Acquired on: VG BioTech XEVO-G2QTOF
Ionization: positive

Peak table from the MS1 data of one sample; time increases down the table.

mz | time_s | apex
133.102 | 214 | 6.8e2
750.321 | 214 | 8.5e2
628.290 | 214 | 9.7e2
225.147 | 214 | 6.5e2
487.102 | 214 | 6.4e2
624.295 | 214 | 1.0e3
1072.435 | 214 | 1.2e3
293.103 | 214 | 5.9e2
421.143 | 214 | 7.3e2
457.155 | 215 | 7.8e2
163.039 | 215 | 6.9e2
296.106 | 215 | 8.3e2
241.071 | 215 | 7.9e2
469.130 | 215 | 1.3e3
641.282 | 215 | 6.1e2
487.109 | 215 | 9.6e2
1072.451 | 215 | 7.4e2
115.038 | 215 | 1.0e3
127.038 | 215 | 9.7e2
241.075 | 215 | 7.5e2
325.110 | 215 | 6.7e2
97.028 | 215 | 1.2e3
145.049 | 215 | 1.1e3
589.198 | 215 | 6.5e2
163.061 | 215 | 6.2e2
121.028 | 215 | 1.0e3
259.081 | 215 | 1.0e3
163.058 | 216 | 7.9e2
922.332 | 216 | 1.1e3
464.161 | 216 | 7.1e2
465.186 | 216 | 6.3e2
207.141 | 216 | 1.0e3
205.086 | 217 | 1.1e3
438.194 | 217 | 1.1e3
1086.410 | 217 | 7.8e2
520.177 | 217 | 1.1e3
622.270 | 217 | 1.0e3
265.107 | 217 | 1.2e3
477.195 | 217 | 6.0e2
464.180 | 217 | 1.4e3
520.184 | 217 | 1.0e3
255.195 | 217 | 8.6e2
399.238 | 217 | 7.7e2
508.217 | 218 | 7.8e2
205.083 | 218 | 7.5e2
642.293 | 218 | 7.2e2
339.107 | 218 | 1.2e3
133.100 | 218 | 7.5e2
409.124 | 218 | 8.3e2
225.148 | 218 | 7.9e2
191.142 | 218 | 1.6e3
622.262 | 218 | 1.2e3
195.064 | 218 | 6.4e2
772.349 | 218 | 9.9e2
209.153 | 218 | 6.1e2
772.358 | 218 | 1.2e3
237.184 | 218 | 7.0e2
201.163 | 219 | 2.0e3
219.174 | 219 | 1.9e3
640.262 | 219 | 6.9e2
381.227 | 220 | 8.5e2
391.079 | 220 | 7.4e2
502.190 | 220 | 6.0e2
501.195 | 220 | 1.0e3
706.269 | 220 | 7.1e2
606.272 | 220 | 6.1e2
181.085 | 220 | 9.0e2
163.111 | 220 | 6.4e2
626.306 | 221 | 1.0e3
158.961 | 221 | 8.9e2
235.182 | 221 | 7.3e2
373.072 | 221 | 6.3e2
734.322 | 221 | 6.8e2
307.127 | 221 | 5.9e2
501.187 | 222 | 1.5e3
506.208 | 222 | 9.1e2
610.304 | 222 | 6.5e2
295.099 | 222 | 6.1e2
293.101 | 222 | 6.9e2
369.117 | 222 | 6.2e2
435.211 | 222 | 5.9e2
624.267 | 222 | 8.6e2
608.283 | 222 | 5.9e2
462.232 | 222 | 1.0e3
606.274 | 223 | 1.0e3
625.284 | 223 | 1.0e3
519.197 | 223 | 1.3e3
375.159 | 223 | 7.6e2
589.238 | 224 | 9.0e2
185.080 | 224 | 6.8e2
606.261 | 224 | 6.7e2
537.216 | 224 | 8.3e2
455.119 | 224 | 6.7e2
537.204 | 224 | 1.1e3
375.155 | 224 | 8.1e2
768.320 | 224 | 6.3e2
158.961 | 224 | 9.9e2
606.277 | 224 | 7.5e2
207.138 | 224 | 7.1e2
455.127 | 225 | 8.6e2
209.153 | 225 | 1.5e3
387.200 | 225 | 8.5e2
448.098 | 225 | 1.1e3
933.266 | 225 | 9.2e2
1018.465 | 225 | 6.8e2
435.148 | 225 | 9.6e2
449.108 | 225 | 8.9e2
417.168 | 226 | 1.3e3
549.255 | 226 | 1.4e3
417.175 | 226 | 8.3e2
435.159 | 226 | 8.0e2
690.299 | 226 | 6.1e2
155.107 | 226 | 7.5e2
501.090 | 226 | 6.7e2
557.253 | 226 | 6.2e2
365.133 | 226 | 1.9e3
448.104 | 226 | 1.3e3
790.367 | 226 | 9.4e2
235.128 | 226 | 7.4e2
235.133 | 226 | 6.5e2
816.833 | 226 | 1.5e3
528.236 | 226 | 1.3e3
266.094 | 226 | 1.2e3
827.329 | 226 | 1.1e3
289.164 | 226 | 8.9e2
157.048 | 226 | 8.1e2
1210.993 | 226 | 7.0e2
790.378 | 226 | 1.9e3
842.287 | 226 | 1.5e3
806.403 | 226 | 1.0e3
620.745 | 226 | 7.7e2
109.028 | 226 | 6.4e2
137.095 | 226 | 5.9e2
396.192 | 226 | 1.5e3
253.141 | 226 | 8.8e2
922.424 | 226 | 8.2e2
217.068 | 226 | 7.6e2
169.049 | 226 | 7.0e2
620.741 | 226 | 6.9e2
808.842 | 226 | 6.2e2
297.111 | 226 | 6.0e2
428.146 | 227 | 1.4e3
435.149 | 227 | 1.4e3
209.116 | 227 | 6.9e2
800.859 | 227 | 6.0e2
659.275 | 227 | 2.0e3
73.028 | 227 | 7.9e2
559.185 | 227 | 7.3e2
503.088 | 227 | 6.9e2
277.091 | 227 | 1.9e3
391.123 | 227 | 1.7e3
441.258 | 227 | 9.1e2
657.334 | 227 | 7.6e2
504.299 | 227 | 7.4e2
174.075 | 227 | 2.0e3
1013.424 | 227 | 1.3e3
157.049 | 227 | 1.1e3
217.070 | 227 | 1.1e3
215.127 | 227 | 1.0e3
808.348 | 227 | 9.2e2
791.379 | 227 | 6.2e2
1210.017 | 227 | 6.1e2
155.105 | 227 | 9.5e2
438.233 | 227 | 7.2e2
325.105 | 227 | 6.7e2
559.194 | 227 | 6.1e2
223.059 | 227 | 1.9e3
85.028 | 227 | 1.6e3
448.098 | 227 | 1.2e3
491.212 | 227 | 8.6e2
528.248 | 227 | 8.4e2
1236.472 | 227 | 7.3e2
245.138 | 227 | 1.4e3
253.144 | 227 | 8.4e2
1012.930 | 227 | 7.2e2
620.243 | 227 | 1.6e3
821.329 | 227 | 9.0e2
211.132 | 227 | 8.0e2
603.264 | 228 | 1.3e3
657.326 | 228 | 6.8e2
1012.913 | 228 | 6.6e2
921.409 | 228 | 1.3e3
504.293 | 228 | 1.2e3
790.365 | 228 | 1.1e3
806.392 | 228 | 1.0e3
325.114 | 228 | 8.8e2
815.829 | 228 | 8.3e2
199.059 | 228 | 6.7e2
642.294 | 228 | 1.1e3
1020.500 | 228 | 6.0e2
827.338 | 228 | 1.0e3
193.048 | 228 | 9.9e2
603.766 | 228 | 8.6e2
817.838 | 228 | 7.7e2
417.168 | 228 | 1.3e3
435.149 | 228 | 1.2e3
576.267 | 228 | 1.0e3
690.284 | 228 | 8.7e2
396.189 | 228 | 8.5e2
434.149 | 228 | 2.1e3
448.101 | 228 | 1.4e3
201.163 | 229 | 1.9e3
147.043 | 229 | 7.5e2
610.300 | 229 | 7.4e2
1021.496 | 229 | 6.4e2
481.180 | 229 | 1.9e3
490.169 | 229 | 1.5e3
401.161 | 229 | 1.5e3
827.323 | 229 | 7.1e2
434.153 | 229 | 1.6e3
441.250 | 229 | 1.0e3
654.255 | 229 | 8.5e2
225.147 | 229 | 6.1e2
381.226 | 229 | 1.1e3
205.085 | 229 | 6.5e2
1020.481 | 229 | 1.2e3
627.297 | 229 | 1.0e3
435.145 | 229 | 8.7e2
203.178 | 229 | 7.9e2
225.166 | 229 | 6.8e2
684.266 | 230 | 6.3e2
449.106 | 230 | 8.4e2
654.257 | 230 | 7.1e2
296.102 | 230 | 7.0e2
401.155 | 230 | 1.4e3
504.299 | 230 | 6.4e2
381.227 | 230 | 7.3e2
610.292 | 230 | 6.5e2
606.280 | 230 | 6.5e2
567.182 | 230 | 1.5e3
263.151 | 230 | 7.9e2
576.273 | 230 | 6.9e2
624.292 | 231 | 8.4e2
448.098 | 231 | 7.7e2
209.153 | 231 | 6.6e2
309.073 | 231 | 6.5e2
592.294 | 231 | 9.4e2
259.082 | 231 | 9.6e2
284.128 | 231 | 7.0e2
153.127 | 231 | 6.0e2
309.079 | 232 | 7.4e2
135.116 | 232 | 1.0e3
365.134 | 232 | 1.4e3
413.219 | 232 | 7.9e2
175.148 | 232 | 7.1e2
158.961 | 232 | 7.8e2
201.161 | 232 | 6.5e2
622.274 | 232 | 7.1e2
207.137 | 232 | 1.7e3
490.171 | 232 | 2.1e3
263.150 | 232 | 7.3e2
453.264 | 232 | 6.8e2
139.075 | 232 | 9.1e2
327.088 | 233 | 1.1e3
301.179 | 233 | 7.2e2
167.069 | 233 | 6.0e2
209.155 | 233 | 5.9e2
589.235 | 233 | 7.3e2
640.281 | 233 | 9.8e2
1020.460 | 233 | 8.7e2
1019.469 | 233 | 2.0e3
626.303 | 233 | 1.1e3
594.289 | 233 | 8.8e2
122.026 | 233 | 6.1e2
175.074 | 233 | 6.1e2
225.149 | 233 | 1.8e3
185.081 | 233 | 8.3e2
640.272 | 233 | 8.2e2
1235.441 | 233 | 1.4e3
498.257 | 234 | 8.7e2
1234.429 | 234 | 1.9e3
315.137 | 234 | 6.8e2
450.110 | 234 | 1.4e3
227.162 | 234 | 6.4e2
1221.314 | 234 | 9.2e2
295.102 | 234 | 7.9e2
225.145 | 234 | 6.2e2
182.081 | 235 | 1.1e3
129.053 | 235 | 6.3e2
590.275 | 235 | 8.3e2
450.104 | 235 | 8.9e2
471.125 | 235 | 6.6e2
498.259 | 235 | 6.8e2
594.280 | 236 | 1.5e3
406.206 | 236 | 8.4e2
614.169 | 236 | 1.7e3
594.287 | 236 | 1.1e3
301.034 | 236 | 1.7e3
606.278 | 236 | 1.2e3
603.257 | 236 | 6.6e2
609.291 | 236 | 1.6e3
209.152 | 236 | 5.9e2
611.093 | 237 | 6.8e2
305.056 | 237 | 1.1e3
606.270 | 237 | 8.6e2
363.145 | 237 | 8.2e2
576.270 | 237 | 7.8e2
370.241 | 237 | 1.2e3
477.198 | 237 | 8.2e2
163.132 | 237 | 1.1e3
467.117 | 237 | 7.8e2
422.189 | 238 | 9.5e2
370.245 | 238 | 1.2e3
227.168 | 238 | 7.7e2
407.298 | 238 | 5.9e2
599.214 | 238 | 1.7e3
522.212 | 238 | 1.3e3
255.195 | 238 | 9.7e2
167.070 | 238 | 9.0e2
139.075 | 238 | 1.5e3
237.184 | 238 | 1.3e3
606.280 | 238 | 1.1e3
329.245 | 238 | 8.4e2
387.201 | 238 | 7.2e2
785.430 | 238 | 6.4e2
185.080 | 238 | 1.7e3
219.174 | 238 | 1.0e3
425.312 | 238 | 7.2e2
504.203 | 238 | 6.8e2
425.304 | 238 | 1.4e3
407.294 | 239 | 1.3e3
576.271 | 239 | 7.8e2
605.366 | 239 | 7.1e2
501.274 | 239 | 1.0e3
173.133 | 239 | 8.0e2
425.293 | 239 | 6.2e2
201.163 | 239 | 9.8e2
329.243 | 239 | 8.9e2
443.314 | 239 | 7.6e2
363.152 | 239 | 6.3e2
501.262 | 239 | 6.2e2
371.204 | 239 | 5.9e2
606.273 | 239 | 1.5e3
321.144 | 240 | 1.0e3
569.246 | 240 | 6.6e2
579.201 | 240 | 6.4e2
182.081 | 240 | 1.4e3
594.275 | 240 | 6.7e2
453.264 | 240 | 6.8e2
209.153 | 240 | 1.5e3
173.130 | 240 | 7.5e2
249.113 | 240 | 6.1e2
579.219 | 240 | 6.1e2
608.297 | 240 | 1.0e3
206.080 | 240 | 9.7e2
533.255 | 240 | 6.3e2
476.226 | 240 | 1.8e3
169.085 | 240 | 1.2e3
594.281 | 240 | 7.2e2
569.240 | 240 | 7.2e2
498.259 | 240 | 7.2e2
622.262 | 241 | 6.0e2
252.083 | 241 | 5.9e2
344.150 | 241 | 1.8e3
249.111 | 241 | 1.8e3
579.211 | 241 | 1.0e3
476.227 | 241 | 1.1e3
500.273 | 241 | 8.8e2
688.256 | 242 | 6.7e2
225.148 | 242 | 2.1e3
609.287 | 242 | 6.2e2
688.266 | 242 | 7.8e2
207.138 | 243 | 1.1e3
610.294 | 243 | 5.9e2
624.290 | 243 | 1.0e3
592.302 | 243 | 5.9e2
339.105 | 243 | 1.3e3
606.273 | 243 | 1.2e3
609.281 | 243 | 6.0e2
219.174 | 243 | 1.2e3
626.294 | 243 | 8.8e2
609.293 | 244 | 9.4e2
158.961 | 244 | 8.0e2
304.053 | 244 | 6.9e2
624.300 | 244 | 5.9e2
351.107 | 244 | 9.1e2
754.337 | 244 | 6.1e2
176.152 | 244 | 7.3e2
333.152 | 244 | 8.5e2
201.162 | 244 | 7.2e2
752.322 | 244 | 1.2e3
467.234 | 244 | 1.5e3
429.336 | 245 | 6.6e2
754.350 | 245 | 1.4e3
591.389 | 245 | 1.2e3
517.247 | 245 | 8.8e2
319.193 | 245 | 7.1e2
555.368 | 245 | 1.0e3
351.110 | 245 | 7.3e2
393.318 | 245 | 7.1e2
311.233 | 245 | 1.1e3
491.298 | 245 | 6.2e2
304.053 | 245 | 1.3e3
413.340 | 245 | 1.1e3
173.131 | 245 | 8.4e2
339.111 | 245 | 7.2e2
517.239 | 245 | 6.9e2
314.135 | 245 | 6.0e2
319.190 | 245 | 1.1e3
753.442 | 245 | 1.1e3
